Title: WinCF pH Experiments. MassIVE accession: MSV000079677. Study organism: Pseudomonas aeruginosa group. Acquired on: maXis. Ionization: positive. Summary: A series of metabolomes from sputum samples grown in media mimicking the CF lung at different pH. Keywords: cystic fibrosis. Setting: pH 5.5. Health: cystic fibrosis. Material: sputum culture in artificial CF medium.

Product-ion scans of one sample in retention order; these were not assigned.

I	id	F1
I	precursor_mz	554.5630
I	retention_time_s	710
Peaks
552.617, Intensität 999
270.287, Intensität 463
493.547, Intensität 454
282.313, Intensität 322
551.653, Intensität 316
254.288, Intensität 310
510.557, Intensität 291
296.335, Intensität 274
311.300, Intensität 248
493.578, Intensität 243
283.268, Intensität 234
554.567, Intensität 234
540.564, Intensität 220
303.155, Intensität 217
133.086, Intensität 200
534.572, Intensität 192
511.562, Intensität 186
124.091, Intensität 181
162.140, Intensität 181
118.081, Intensität 178
464.523, Intensität 178
468.554, Intensität 175
552.553, Intensität 175
268.296, Intensität 169
302.311, Intensität 166
452.481, Intensität 166
509.563, Intensität 166
455.509, Intensität 164
492.556, Intensität 164
482.540, Intensität 161
269.304, Intensität 158
552.142, Intensität 158
220.219, Intensität 155
256.281, Intensität 155
369.234, Intensität 155
389.382, Intensität 155

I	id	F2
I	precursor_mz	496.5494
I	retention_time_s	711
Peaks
496.549, Intensität 999
494.568, Intensität 194
254.286, Intensität 185
452.490, Intensität 153
268.300, Intensität 121
258.282, Intensität 96
478.533, Intensität 91
240.272, Intensität 90
286.307, Intensität 81
272.305, Intensität 73
127.085, Intensität 67
212.247, Intensität 67
315.047, Intensität 64
269.302, Intensität 63
294.316, Intensität 62
244.266, Intensität 57
453.488, Intensität 57
170.201, Intensität 52
241.265, Intensität 52
226.256, Intensität 51
259.211, Intensität 51
168.166, Intensität 49
242.242, Intensität 49
365.215, Intensität 49
367.707, Intensität 47
489.685, Intensität 47
254.252, Intensität 47
229.142, Intensität 46
255.290, Intensität 46
135.042, Intensität 45
285.036, Intensität 44
288.317, Intensität 44
329.170, Intensität 44
455.527, Intensität 44
143.082, Intensität 43
356.185, Intensität 43

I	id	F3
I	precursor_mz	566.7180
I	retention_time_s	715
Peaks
311.383, Intensität 999
510.719, Intensität 624
507.685, Intensität 589
104.100, Intensität 491
520.727, Intensität 485
549.487, Intensität 468
563.722, Intensität 450
159.820, Intensität 427
205.251, Intensität 404
107.115, Intensität 393
121.136, Intensität 393
239.946, Intensität 393
171.177, Intensität 387
277.826, Intensität 387
158.166, Intensität 370
144.159, Intensität 364
482.875, Intensität 364
300.367, Intensität 352

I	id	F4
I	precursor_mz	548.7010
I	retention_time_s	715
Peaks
492.688, Intensität 999
508.693, Intensität 737
548.703, Intensität 658
510.705, Intensität 455
143.172, Intensität 356
133.131, Intensität 351
508.747, Intensität 341
335.389, Intensität 321
97.131, Intensität 311
534.679, Intensität 311
155.162, Intensität 302
74.074, Intensität 297
247.306, Intensität 297
147.054, Intensität 292
298.352, Intensität 292
300.375, Intensität 287
354.274, Intensität 287
517.674, Intensität 287
545.537, Intensität 287
104.102, Intensität 282
285.110, Intensität 282
509.697, Intensität 277
532.745, Intensität 277
124.123, Intensität 272
501.571, Intensität 272
421.506, Intensität 267
493.692, Intensität 267
163.145, Intensität 257
503.512, Intensität 252
514.702, Intensität 242
530.691, Intensität 242
149.074, Intensität 232
534.722, Intensität 232

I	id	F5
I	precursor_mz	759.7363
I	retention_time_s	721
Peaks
184.086, Intensität 999
759.730, Intensität 236
185.094, Intensität 219
510.595, Intensität 150
757.784, Intensität 123
146.999, Intensität 115
506.369, Intensität 113
124.095, Intensität 112
700.717, Intensität 112
355.090, Intensität 110
552.537, Intensität 107
186.090, Intensität 104
165.023, Intensität 102
757.694, Intensität 101
137.145, Intensität 99
216.935, Intensität 99
339.320, Intensität 99
361.324, Intensität 96
538.647, Intensität 96
251.234, Intensität 94
313.239, Intensität 93
589.592, Intensität 91
111.122, Intensität 89
114.098, Intensität 89
441.160, Intensität 89
757.730, Intensität 89
459.309, Intensität 85
495.473, Intensität 85
743.797, Intensität 85
270.334, Intensität 83
418.239, Intensität 83
481.590, Intensität 83
756.843, Intensität 83
125.011, Intensität 81
508.559, Intensität 81
193.138, Intensität 80

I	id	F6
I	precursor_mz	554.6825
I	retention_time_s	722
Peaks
554.680, Intensität 999
552.718, Intensität 527
311.364, Intensität 278
256.321, Intensität 216
510.665, Intensität 204
297.280, Intensität 199
360.169, Intensität 191
265.332, Intensität 189
492.659, Intensität 189
535.683, Intensität 181
493.669, Intensität 176
264.327, Intensität 174
144.155, Intensität 164
257.318, Intensität 164
125.096, Intensität 162
150.104, Intensität 159
176.107, Intensität 159
99.006, Intensität 157
161.138, Intensität 157
140.998, Intensität 149
551.735, Intensität 147
143.081, Intensität 142
257.295, Intensität 139
286.359, Intensität 139
535.030, Intensität 139
327.295, Intensität 137
429.763, Intensität 137
215.234, Intensität 134
538.217, Intensität 134
552.675, Intensität 134
124.146, Intensität 132
535.421, Intensität 132
270.336, Intensität 129
310.371, Intensität 129
507.683, Intensität 127

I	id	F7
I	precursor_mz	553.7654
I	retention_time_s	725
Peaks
508.701, Intensität 999
492.691, Intensität 973
551.785, Intensität 827
509.704, Intensität 806
493.700, Intensität 671
510.708, Intensität 546
495.579, Intensität 484
512.769, Intensität 395
159.005, Intensität 359
150.108, Intensität 349
511.721, Intensität 349
550.566, Intensität 349
273.226, Intensität 343
172.193, Intensität 317
235.978, Intensität 297
297.354, Intensität 297
550.756, Intensität 297
537.787, Intensität 291
509.798, Intensität 281
136.160, Intensität 276
411.424, Intensität 276
551.534, Intensität 276
124.118, Intensität 270
299.353, Intensität 270
206.109, Intensität 265

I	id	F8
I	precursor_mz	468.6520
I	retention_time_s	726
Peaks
466.673, Intensität 999
468.653, Intensität 797
124.125, Intensität 114
107.081, Intensität 111
161.054, Intensität 107
391.333, Intensität 106
450.689, Intensität 102
245.136, Intensität 98
177.175, Intensität 97
149.172, Intensität 93
203.189, Intensität 91
347.431, Intensität 86
162.182, Intensität 84
325.380, Intensität 83
204.173, Intensität 81
415.427, Intensität 81
389.757, Intensität 77
466.131, Intensität 77
241.232, Intensität 76
375.351, Intensität 72
380.150, Intensität 70
337.289, Intensität 69

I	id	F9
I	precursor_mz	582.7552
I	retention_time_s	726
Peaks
582.755, Intensität 999
520.741, Intensität 504
311.384, Intensität 470
521.737, Intensität 425
579.519, Intensität 331
494.703, Intensität 300
493.715, Intensität 297
510.710, Intensität 297
492.704, Intensität 275
327.330, Intensität 272
580.667, Intensität 269
540.770, Intensität 263
312.389, Intensität 255
580.760, Intensität 255
580.834, Intensität 243
415.228, Intensität 212
511.707, Intensität 201
149.179, Intensität 195
330.305, Intensität 192
301.301, Intensität 164
304.216, Intensität 164
513.590, Intensität 164
528.766, Intensität 164
283.341, Intensität 161
562.736, Intensität 161
493.689, Intensität 156
97.128, Intensität 153
121.131, Intensität 153
339.414, Intensität 153
353.310, Intensität 153
251.306, Intensität 150
261.872, Intensität 150
282.145, Intensität 141

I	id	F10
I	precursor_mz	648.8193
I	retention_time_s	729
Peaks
646.759, Intensität 999
139.131, Intensität 815
538.752, Intensität 782
645.797, Intensität 782
355.332, Intensität 733
645.832, Intensität 691
589.710, Intensität 657
93.099, Intensität 574
311.216, Intensität 549
588.708, Intensität 549
145.125, Intensität 541
522.756, Intensität 541
221.252, Intensität 508
308.238, Intensität 500
423.269, Intensität 483
278.292, Intensität 474
310.378, Intensität 458
512.708, Intensität 450
345.341, Intensität 424
497.698, Intensität 424
539.741, Intensität 424
138.137, Intensität 416
646.836, Intensität 416
365.237, Intensität 408
478.667, Intensität 408
562.799, Intensität 408
143.128, Intensität 399
520.737, Intensität 399
277.231, Intensität 391
336.903, Intensität 391
492.691, Intensität 391
574.737, Intensität 391
262.323, Intensität 383

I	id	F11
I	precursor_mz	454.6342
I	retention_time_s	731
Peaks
200.256, Intensität 999
187.086, Intensität 918
124.125, Intensität 724
123.159, Intensität 673
389.268, Intensität 642
207.176, Intensität 622
231.182, Intensität 540
257.270, Intensität 520
436.849, Intensität 510
449.944, Intensität 510
410.504, Intensität 500
165.163, Intensität 489
301.222, Intensität 489
375.387, Intensität 449
177.136, Intensität 428
453.040, Intensität 428
145.186, Intensität 418
413.397, Intensität 418
451.928, Intensität 398
122.137, Intensität 387
410.387, Intensität 377

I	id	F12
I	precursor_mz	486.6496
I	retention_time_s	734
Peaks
486.651, Intensität 999
483.680, Intensität 178
149.100, Intensität 172
383.147, Intensität 141
331.301, Intensität 137
178.063, Intensität 122
97.107, Intensität 117
146.134, Intensität 115
305.346, Intensität 111
317.307, Intensität 93
101.130, Intensität 91
183.115, Intensität 91
442.369, Intensität 89
465.657, Intensität 89
308.344, Intensität 87
124.119, Intensität 85
382.365, Intensität 80
484.541, Intensität 80
123.078, Intensität 78
254.171, Intensität 78
373.384, Intensität 78
345.427, Intensität 76
443.411, Intensität 74
227.027, Intensität 72
327.336, Intensität 70
293.294, Intensität 67
484.476, Intensität 65

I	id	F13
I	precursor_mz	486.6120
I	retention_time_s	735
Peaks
277.265, Intensität 999
441.450, Intensität 985
483.709, Intensität 878
341.279, Intensität 837
125.084, Intensität 823
298.216, Intensität 797
358.130, Intensität 770
377.443, Intensität 742
364.182, Intensität 729
359.290, Intensität 702
433.860, Intensität 702
484.455, Intensität 688
265.136, Intensität 675
281.141, Intensität 675
209.149, Intensität 607
357.239, Intensität 607
340.223, Intensität 594
275.183, Intensität 540
443.437, Intensität 526
124.114, Intensität 513
133.136, Intensität 486
220.243, Intensität 472
203.101, Intensität 459
347.285, Intensität 419

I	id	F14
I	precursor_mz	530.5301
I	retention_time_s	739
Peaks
530.527, Intensität 999
528.548, Intensität 222
261.114, Intensität 98
268.300, Intensität 94
179.116, Intensität 91
514.315, Intensität 91
124.120, Intensität 87
204.182, Intensität 85
251.129, Intensität 82
528.622, Intensität 82
152.080, Intensität 80
527.124, Intensität 78
219.107, Intensität 75
260.277, Intensität 73
170.058, Intensität 71
455.304, Intensität 71
137.138, Intensität 70
192.976, Intensität 68
528.357, Intensität 67
300.288, Intensität 66
124.089, Intensität 63
457.389, Intensität 63
487.394, Intensität 63
513.517, Intensität 61
247.216, Intensität 59
262.156, Intensität 59
483.400, Intensität 59
327.239, Intensität 56
346.238, Intensität 56
414.913, Intensität 54
327.282, Intensität 53
193.006, Intensität 52
527.448, Intensität 50
528.485, Intensität 50
233.049, Intensität 49
520.800, Intensität 47

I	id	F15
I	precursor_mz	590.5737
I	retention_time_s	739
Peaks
590.573, Intensität 999
588.521, Intensität 235
326.318, Intensität 172
119.096, Intensität 152
572.572, Intensität 127
124.095, Intensität 118
233.191, Intensität 116
588.460, Intensität 114
264.265, Intensität 112
316.286, Intensität 110
369.072, Intensität 110
465.498, Intensität 108
505.464, Intensität 106
587.600, Intensität 106
166.104, Intensität 102
283.262, Intensität 102
588.648, Intensität 100
528.407, Intensität 98
250.254, Intensität 96
504.503, Intensität 95
268.300, Intensität 93
355.082, Intensität 93
488.501, Intensität 93
587.551, Intensität 89
290.243, Intensität 87
308.305, Intensität 87
372.321, Intensität 87
531.533, Intensität 87
587.404, Intensität 87
266.253, Intensität 85
588.426, Intensität 85
464.533, Intensität 83
536.595, Intensität 81
588.691, Intensität 81
252.258, Intensität 79
282.310, Intensität 77

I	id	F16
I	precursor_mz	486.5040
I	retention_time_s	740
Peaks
486.511, Intensität 999
483.554, Intensität 116
259.138, Intensität 109
290.155, Intensität 109
409.256, Intensität 109
349.196, Intensität 107
483.530, Intensität 105
484.530, Intensität 105
434.377, Intensität 99
484.424, Intensität 95
147.079, Intensität 92
443.267, Intensität 90
376.309, Intensität 88
377.301, Intensität 88
381.292, Intensität 84
276.052, Intensität 82
134.108, Intensität 80
373.223, Intensität 79
430.376, Intensität 79
437.432, Intensität 79
441.474, Intensität 77
417.253, Intensität 73
279.142, Intensität 69
482.780, Intensität 67
174.995, Intensität 64
124.940, Intensität 62
441.390, Intensität 62
387.297, Intensität 60
443.401, Intensität 56
397.329, Intensität 49
140.073, Intensität 45

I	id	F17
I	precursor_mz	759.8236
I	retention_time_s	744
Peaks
184.109, Intensität 999
759.827, Intensität 247
163.031, Intensität 180
185.109, Intensität 155
118.080, Intensität 122
510.663, Intensität 119
757.793, Intensität 103
221.189, Intensität 100
679.574, Intensität 100
339.350, Intensität 98
494.652, Intensität 98
691.902, Intensität 98
141.128, Intensität 95
517.626, Intensität 95
591.610, Intensität 95
191.220, Intensität 93
435.116, Intensität 90
239.130, Intensität 89
199.180, Intensität 85
252.216, Intensität 85
646.757, Intensität 85
256.155, Intensität 82
430.195, Intensität 81
194.090, Intensität 79
587.608, Intensität 79
757.584, Intensität 79
355.143, Intensität 76
643.636, Intensität 76
672.736, Intensität 76
186.185, Intensität 74
508.654, Intensität 73
757.778, Intensität 73
251.213, Intensität 70
495.682, Intensität 70
702.768, Intensität 70
697.776, Intensität 68

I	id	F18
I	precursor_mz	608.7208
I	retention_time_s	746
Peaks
282.343, Intensität 999
102.135, Intensität 307
283.347, Intensität 224
606.617, Intensität 180
521.619, Intensität 172
212.259, Intensität 161
577.571, Intensität 159
508.583, Intensität 155
520.625, Intensität 151
605.628, Intensität 143
240.121, Intensität 141
98.077, Intensität 135
352.418, Intensität 129
519.558, Intensität 129
268.329, Intensität 127
123.126, Intensität 125
387.911, Intensität 125
97.082, Intensität 123
259.077, Intensität 123
286.336, Intensität 123
101.081, Intensität 119
325.251, Intensität 111
162.067, Intensität 109
173.149, Intensität 109
292.330, Intensität 109
338.362, Intensität 107
217.096, Intensität 105
219.096, Intensität 105
310.162, Intensität 105
339.383, Intensität 105
391.227, Intensität 105
284.337, Intensität 103
342.109, Intensität 103
551.671, Intensität 103
331.197, Intensität 101
338.186, Intensität 101

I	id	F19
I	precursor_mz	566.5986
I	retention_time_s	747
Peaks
282.315, Intensität 999
264.271, Intensität 780
508.544, Intensität 537
282.273, Intensität 490
311.290, Intensität 474
510.560, Intensität 466
563.573, Intensität 423
521.576, Intensität 415
520.583, Intensität 357
265.272, Intensität 353
283.269, Intensität 333
254.303, Intensität 329
464.505, Intensität 298
562.623, Intensität 282
508.417, Intensität 266
520.660, Intensität 255
236.207, Intensität 251
310.355, Intensität 251
135.119, Intensität 243
152.096, Intensität 243
247.236, Intensität 243
550.590, Intensität 243
221.113, Intensität 239
379.246, Intensität 227
166.105, Intensität 223
254.282, Intensität 223
520.708, Intensität 223
258.293, Intensität 219
266.272, Intensität 219
394.441, Intensität 219
563.513, Intensität 219
455.486, Intensität 215
128.894, Intensität 211
268.336, Intensität 211
481.252, Intensität 211
511.561, Intensität 211

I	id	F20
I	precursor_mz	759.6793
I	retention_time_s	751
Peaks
184.074, Intensität 999
759.691, Intensität 402
503.101, Intensität 300
251.125, Intensität 268
508.550, Intensität 246
494.557, Intensität 219
517.529, Intensität 205
756.543, Intensität 202
757.628, Intensität 195
127.151, Intensität 185
416.050, Intensität 183
643.528, Intensität 175
409.260, Intensität 168
149.049, Intensität 163
133.084, Intensität 154
98.080, Intensität 141
239.145, Intensität 141
504.123, Intensität 141
541.562, Intensität 141
538.571, Intensität 139
186.084, Intensität 136
253.159, Intensität 136
536.603, Intensität 136
727.191, Intensität 136
136.983, Intensität 134
147.059, Intensität 134
699.590, Intensität 134
755.666, Intensität 134
146.988, Intensität 132
165.141, Intensität 132
615.549, Intensität 132
703.665, Intensität 132
691.647, Intensität 129
185.080, Intensität 127
583.464, Intensität 127
755.592, Intensität 127

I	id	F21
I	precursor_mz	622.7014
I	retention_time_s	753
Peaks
264.303, Intensität 999
508.618, Intensität 242
265.311, Intensität 211
252.300, Intensität 160
619.688, Intensität 147
605.685, Intensität 86
340.404, Intensität 82
105.086, Intensität 80
619.427, Intensität 80
620.672, Intensität 80
116.124, Intensität 77
184.115, Intensität 76
520.641, Intensität 75
543.578, Intensität 70
293.219, Intensität 68
511.651, Intensität 65
377.274, Intensität 64
509.605, Intensität 64
283.318, Intensität 63
442.469, Intensität 63
177.192, Intensität 62
213.991, Intensität 62
296.361, Intensität 62
127.106, Intensität 61
208.154, Intensität 61
258.308, Intensität 61
292.335, Intensität 61
384.393, Intensität 61
618.695, Intensität 61
280.344, Intensität 59
282.317, Intensität 58
559.850, Intensität 58
247.290, Intensität 57
136.141, Intensität 56
333.233, Intensität 56
466.552, Intensität 56

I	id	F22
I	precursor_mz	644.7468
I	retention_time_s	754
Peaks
264.329, Intensität 999
644.746, Intensität 398
282.352, Intensität 312
361.353, Intensität 171
448.436, Intensität 129
630.755, Intensität 129
135.036, Intensität 127
137.143, Intensität 125
538.742, Intensität 125
136.114, Intensität 124
363.294, Intensität 120
230.152, Intensität 113
340.379, Intensität 110
149.958, Intensität 106
154.958, Intensität 106
612.731, Intensität 106
139.144, Intensität 105
236.275, Intensität 103
125.114, Intensität 99
312.376, Intensität 98
106.093, Intensität 96
495.492, Intensität 94
600.719, Intensität 94
164.969, Intensität 89
592.711, Intensität 87
206.817, Intensität 82
122.125, Intensität 78
495.674, Intensität 78
508.678, Intensität 78
510.693, Intensität 77
283.327, Intensität 75
642.310, Intensität 75

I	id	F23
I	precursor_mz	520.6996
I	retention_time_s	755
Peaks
520.697, Intensität 999
506.684, Intensität 671
518.685, Intensität 643
451.371, Intensität 472
471.535, Intensität 472
180.017, Intensität 445
252.319, Intensität 404
282.346, Intensität 404
435.306, Intensität 397
402.023, Intensität 383
466.549, Intensität 383
138.145, Intensität 376
284.357, Intensität 376
351.415, Intensität 376
507.374, Intensität 363
124.115, Intensität 356
134.125, Intensität 356
517.408, Intensität 356
200.243, Intensität 349
293.367, Intensität 342
486.546, Intensität 342
518.522, Intensität 342
283.341, Intensität 335
437.399, Intensität 335

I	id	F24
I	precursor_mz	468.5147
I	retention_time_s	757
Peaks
466.500, Intensität 999
468.521, Intensität 985
244.267, Intensität 242
450.499, Intensität 217
254.280, Intensität 165
212.236, Intensität 150
240.271, Intensität 145
255.291, Intensität 142
368.328, Intensität 138
316.098, Intensität 125
226.255, Intensität 122
100.080, Intensität 119
259.290, Intensität 113
377.386, Intensität 106
399.253, Intensität 101
135.002, Intensität 99
230.246, Intensität 98
267.981, Intensität 98
214.218, Intensität 93
257.258, Intensität 92
433.362, Intensität 90
163.082, Intensität 89
296.330, Intensität 89
466.214, Intensität 89
253.282, Intensität 86
361.308, Intensität 86
97.101, Intensität 84
423.267, Intensität 81
114.135, Intensität 80
183.166, Intensität 78
250.770, Intensität 78
330.191, Intensität 77
243.250, Intensität 75
74.107, Intensität 73
123.046, Intensität 72
450.473, Intensität 72

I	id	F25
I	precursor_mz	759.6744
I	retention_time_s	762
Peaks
184.071, Intensität 999
756.544, Intensität 221
510.550, Intensität 212
111.099, Intensität 198
157.100, Intensität 198
104.107, Intensität 194
756.705, Intensität 178
339.293, Intensität 165
162.998, Intensität 147
183.985, Intensität 147
223.131, Intensität 140
522.323, Intensität 138
251.204, Intensität 136
519.565, Intensität 136
369.339, Intensität 132
549.177, Intensität 132
185.076, Intensität 129
617.510, Intensität 129
512.561, Intensität 127
559.130, Intensität 127
191.071, Intensität 125
520.490, Intensität 118
309.241, Intensität 116
604.893, Intensität 114
615.548, Intensität 114
756.823, Intensität 114
757.635, Intensität 114
167.075, Intensität 112
334.288, Intensität 109
614.577, Intensität 109
122.875, Intensität 107
141.101, Intensität 107
495.544, Intensität 107
511.576, Intensität 107
538.577, Intensität 107
167.047, Intensität 105

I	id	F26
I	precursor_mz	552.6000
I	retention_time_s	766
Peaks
492.541, Intensität 999
552.597, Intensität 913
282.315, Intensität 751
510.566, Intensität 740
283.314, Intensität 588
550.607, Intensität 542
254.287, Intensität 538
550.562, Intensität 477
493.569, Intensität 461
268.297, Intensität 441
535.555, Intensität 436
264.271, Intensität 375
284.298, Intensität 360
493.542, Intensität 360
125.137, Intensität 320
243.286, Intensität 309
280.251, Intensität 304
271.331, Intensität 299
301.213, Intensität 299
182.146, Intensität 289
549.559, Intensität 289
355.068, Intensität 284
288.307, Intensität 279
532.518, Intensität 279
224.970, Intensität 274
265.305, Intensität 274
533.532, Intensität 264
550.451, Intensität 264
124.083, Intensität 259
192.177, Intensität 254
270.305, Intensität 254
313.330, Intensität 254
478.745, Intensität 254
270.275, Intensität 249
255.282, Intensität 243
286.017, Intensität 243

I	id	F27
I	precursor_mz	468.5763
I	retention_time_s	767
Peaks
466.567, Intensität 999
226.282, Intensität 864
254.315, Intensität 700
282.352, Intensität 374
335.238, Intensität 247
399.213, Intensität 235
124.098, Intensität 231
151.126, Intensität 231
165.110, Intensität 227
105.954, Intensität 223
166.193, Intensität 223
193.112, Intensität 219
131.099, Intensität 215
387.715, Intensität 211
301.331, Intensität 207
435.424, Intensität 203
466.378, Intensität 203
212.255, Intensität 199
425.456, Intensität 187
287.208, Intensität 183
333.308, Intensität 183
411.214, Intensität 183
427.702, Intensität 183
149.102, Intensität 175
380.465, Intensität 175
394.213, Intensität 175
399.329, Intensität 175
173.127, Intensität 171
407.281, Intensität 155
177.093, Intensität 147
453.766, Intensität 147
329.223, Intensität 139
338.803, Intensität 139
243.214, Intensität 135
446.722, Intensität 135

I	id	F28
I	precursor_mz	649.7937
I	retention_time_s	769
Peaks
282.349, Intensität 999
646.765, Intensität 513
262.318, Intensität 472
283.352, Intensität 448
538.736, Intensität 423
247.303, Intensität 357
266.335, Intensität 354
647.599, Intensität 316
647.699, Intensität 302
517.664, Intensität 288
646.805, Intensität 246
293.360, Intensität 243
630.786, Intensität 239
135.151, Intensität 232
649.790, Intensität 225
263.309, Intensität 222
255.204, Intensität 215
631.768, Intensität 215
263.196, Intensität 212
285.107, Intensität 212
333.262, Intensität 212
284.353, Intensität 201
647.777, Intensität 201
197.135, Intensität 194
184.145, Intensität 191
539.706, Intensität 191
634.767, Intensität 191
583.722, Intensität 187
634.800, Intensität 187
141.137, Intensität 184
233.272, Intensität 184
177.786, Intensität 180
612.756, Intensität 180
325.297, Intensität 177
125.131, Intensität 173
514.516, Intensität 170

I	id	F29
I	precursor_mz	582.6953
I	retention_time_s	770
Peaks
582.693, Intensität 999
520.682, Intensität 675
311.353, Intensität 604
298.368, Intensität 554
250.299, Intensität 479
265.322, Intensität 327
521.694, Intensität 325
299.372, Intensität 313
580.726, Intensität 313
251.297, Intensität 305
264.318, Intensität 302
292.355, Intensität 263
296.355, Intensität 252
511.680, Intensität 235
495.653, Intensität 232
493.651, Intensität 227
196.784, Intensität 221
226.781, Intensität 193
193.040, Intensität 190
116.130, Intensität 187
283.336, Intensität 182
286.359, Intensität 182
185.203, Intensität 168
235.250, Intensität 165
236.289, Intensität 165
240.163, Intensität 162
398.666, Intensität 162
301.356, Intensität 160
440.322, Intensität 160
186.224, Intensität 157
307.251, Intensität 157
325.237, Intensität 157
371.319, Intensität 157
431.948, Intensität 154
579.726, Intensität 154
187.831, Intensität 151

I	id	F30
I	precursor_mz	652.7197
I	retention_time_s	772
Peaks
264.306, Intensität 999
265.312, Intensität 750
282.316, Intensität 609
252.306, Intensität 381
538.663, Intensität 369
97.118, Intensität 209
109.116, Intensität 200
266.313, Intensität 197
181.219, Intensität 169
171.919, Intensität 167
604.705, Intensität 167
634.732, Intensität 167
155.181, Intensität 155
634.685, Intensität 155
398.419, Intensität 143
135.135, Intensität 139
353.404, Intensität 132
113.073, Intensität 129
262.003, Intensität 125
317.367, Intensität 125
589.704, Intensität 125
604.671, Intensität 125
616.698, Intensität 125
122.119, Intensität 122
301.185, Intensität 122
616.757, Intensität 122
113.108, Intensität 120
506.616, Intensität 120
341.280, Intensität 118
370.438, Intensität 118
596.598, Intensität 113
601.673, Intensität 113
282.740, Intensität 110
371.425, Intensität 110
511.725, Intensität 110
539.672, Intensität 110

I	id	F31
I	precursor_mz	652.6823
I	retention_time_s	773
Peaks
264.291, Intensität 999
265.300, Intensität 489
252.290, Intensität 442
282.304, Intensität 337
250.277, Intensität 232
635.669, Intensität 195
253.294, Intensität 182
546.616, Intensität 182
616.665, Intensität 176
617.675, Intensität 174
605.667, Intensität 163
268.331, Intensität 161
95.068, Intensität 154
261.992, Intensität 152
510.592, Intensität 146
111.126, Intensität 139
130.107, Intensität 139
339.356, Intensität 139
333.206, Intensität 137
480.253, Intensität 137
589.673, Intensität 137
650.669, Intensität 137
294.337, Intensität 135
649.802, Intensität 135
193.186, Intensität 129
249.179, Intensität 129
120.076, Intensität 126
124.102, Intensität 126
382.417, Intensität 126
416.096, Intensität 126
634.693, Intensität 126
224.116, Intensität 124
263.194, Intensität 124
395.416, Intensität 122
493.582, Intensität 122
349.293, Intensität 120

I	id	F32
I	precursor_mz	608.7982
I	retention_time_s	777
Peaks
284.352, Intensität 999
520.685, Intensität 761
282.324, Intensität 658
606.630, Intensität 587
249.313, Intensität 579
510.510, Intensität 539
605.569, Intensität 531
166.131, Intensität 523
181.116, Intensität 500
364.283, Intensität 491
375.392, Intensität 491
605.703, Intensität 491
125.068, Intensität 468
334.408, Intensität 468
293.189, Intensität 460
250.302, Intensität 452
153.936, Intensität 436
387.330, Intensität 420
605.621, Intensität 420
321.249, Intensität 404
518.618, Intensität 404
521.678, Intensität 404
538.715, Intensität 404
280.350, Intensität 396
289.045, Intensität 396
231.240, Intensität 389
495.689, Intensität 389
606.821, Intensität 389
594.714, Intensität 380
265.306, Intensität 373
548.728, Intensität 373
608.793, Intensität 373
284.084, Intensität 365
325.303, Intensität 357
510.668, Intensität 357
552.665, Intensität 357

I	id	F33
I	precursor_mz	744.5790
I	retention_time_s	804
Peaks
184.073, Intensität 999
606.574, Intensität 193
605.540, Intensität 157
651.738, Intensität 137
205.091, Intensität 135
339.301, Intensität 131
137.125, Intensität 129
581.800, Intensität 127
143.009, Intensität 123
505.737, Intensität 117
725.077, Intensität 117
526.741, Intensität 111
601.532, Intensität 111
622.787, Intensität 111
185.080, Intensität 100
288.925, Intensität 98
467.942, Intensität 98
146.982, Intensität 96
422.688, Intensität 96
530.878, Intensität 94
578.827, Intensität 90
605.609, Intensität 90
701.933, Intensität 90
308.282, Intensität 88
578.789, Intensität 86
742.544, Intensität 82
493.236, Intensität 80
703.461, Intensität 80
246.989, Intensität 78
412.864, Intensität 76
519.268, Intensität 76
434.937, Intensität 74
631.668, Intensität 72
744.570, Intensität 72
392.014, Intensität 68
601.034, Intensität 68
